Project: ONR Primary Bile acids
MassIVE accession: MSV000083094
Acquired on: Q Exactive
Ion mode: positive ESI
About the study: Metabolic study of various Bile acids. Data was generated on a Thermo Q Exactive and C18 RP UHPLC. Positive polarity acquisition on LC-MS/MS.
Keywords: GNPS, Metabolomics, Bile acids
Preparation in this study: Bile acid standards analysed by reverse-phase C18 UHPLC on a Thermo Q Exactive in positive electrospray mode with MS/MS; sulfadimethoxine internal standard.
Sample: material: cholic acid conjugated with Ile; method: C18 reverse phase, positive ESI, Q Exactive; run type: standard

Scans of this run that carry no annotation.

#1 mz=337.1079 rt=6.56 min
52.902:5 54.056:7 60.889:6 69.056:8 80.948:39 102.013:6 193.893:8 198.968:100 216.978:36 281.045:18 284.251:7 299.056:28 318.834:7 337.108:37

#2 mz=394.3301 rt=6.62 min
65.908:3 75.061:3 80.948:13 85.119:3 89.868:3 118.859:3 128.121:3 190.211:3 208.909:3 278.968:3 282.329:3 323.787:3 331.079:4 350.195:3 353.330:3 394.329:100

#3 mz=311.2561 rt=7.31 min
60.045:3 72.938:3 80.102:3 80.948:6 82.945:3 83.086:4 120.127:3 124.032:3 141.959:5 143.171:3 175.907:3 181.084:3 237.140:3 260.004:3 260.252:3 261.300:3 271.030:3 285.200:3 285.712:3 294.057:3 296.022:2 311.255:100

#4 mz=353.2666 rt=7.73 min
54.081:6 61.011:6 71.959:6 75.026:7 79.021:11 80.948:29 93.037:14 95.016:28 95.085:7 117.073:6 125.849:7 132.987:6 135.179:6 165.907:7 182.929:7 188.821:6 208.963:6 215.130:6 226.963:7 230.140:52 308.294:7 353.267:100

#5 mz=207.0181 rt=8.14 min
113.964:6 115.964:100 116.972:4 133.975:41 165.114:6 165.991:9 184.002:14

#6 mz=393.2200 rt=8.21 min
70.958:4 80.948:12 307.135:14 309.151:17 311.166:18 325.146:17 327.161:24 329.177:100 347.188:38

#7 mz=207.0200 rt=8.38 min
113.964:7 115.964:100 116.972:5 133.975:40 165.114:6 165.991:5 184.002:14

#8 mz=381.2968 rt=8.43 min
58.023:5 59.073:5 60.005:5 63.936:6 71.969:6 79.078:7 80.948:11 115.853:5 120.027:6 136.164:6 136.888:6 162.198:7 223.129:7 317.375:7 361.404:7 381.298:100

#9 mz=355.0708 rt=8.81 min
57.070:5 61.011:5 71.086:12 73.047:27 75.026:16 77.006:7 79.021:33 91.057:100 93.037:31 95.016:56 96.995:5 117.073:26 131.089:30 135.084:13 218.868:4 268.978:6 285.009:37 286.009:5 308.899:6 313.292:16 331.302:7 355.070:44

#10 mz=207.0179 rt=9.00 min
113.964:6 115.964:100 116.972:5 133.975:41 165.114:9 165.991:9 184.001:15

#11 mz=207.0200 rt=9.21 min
113.964:6 115.964:100 116.053:7 116.972:5 124.087:4 131.974:5 133.975:45 148.087:4 156.991:4 165.113:14 165.991:7 166.098:4 184.001:16

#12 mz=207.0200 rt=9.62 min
115.964:100 116.972:5 133.975:42 156.991:6 165.991:9 184.001:17

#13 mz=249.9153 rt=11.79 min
90.977:100 124.087:30 125.084:5 125.090:36 126.087:4 126.094:16 148.087:5 150.103:6 166.097:7 190.097:9 207.124:5 221.920:16

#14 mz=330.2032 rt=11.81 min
83.060:11 124.087:84 148.087:14 165.113:76 166.097:21 207.124:100 208.127:6 230.140:7

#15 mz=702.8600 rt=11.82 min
90.977:44 158.964:59 226.951:100 362.927:14

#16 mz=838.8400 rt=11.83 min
62.958:4 90.977:32 132.045:4 137.878:4 138.929:5 139.000:4 158.964:37 167.030:5 184.150:6 207.771:5 226.951:100 271.126:4 294.938:6 362.288:4 362.926:19 370.248:5 483.855:5 505.211:5 724.822:5 768.390:5 776.543:5

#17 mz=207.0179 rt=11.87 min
115.964:100 116.972:5 133.975:46 156.991:5 165.991:8 184.001:15

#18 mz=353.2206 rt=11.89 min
83.060:5 124.087:19 148.087:18 230.140:100 231.143:7

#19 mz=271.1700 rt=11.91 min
84.960:48 107.060:17 124.087:30 148.087:66 159.969:14 161.969:7 174.900:13 189.113:18 192.910:55 208.883:23 210.921:32 213.113:30 220.883:12 220.906:13 230.140:100 238.916:12 247.870:13 248.878:27 248.900:30 254.140:32 266.911:21 271.166:99
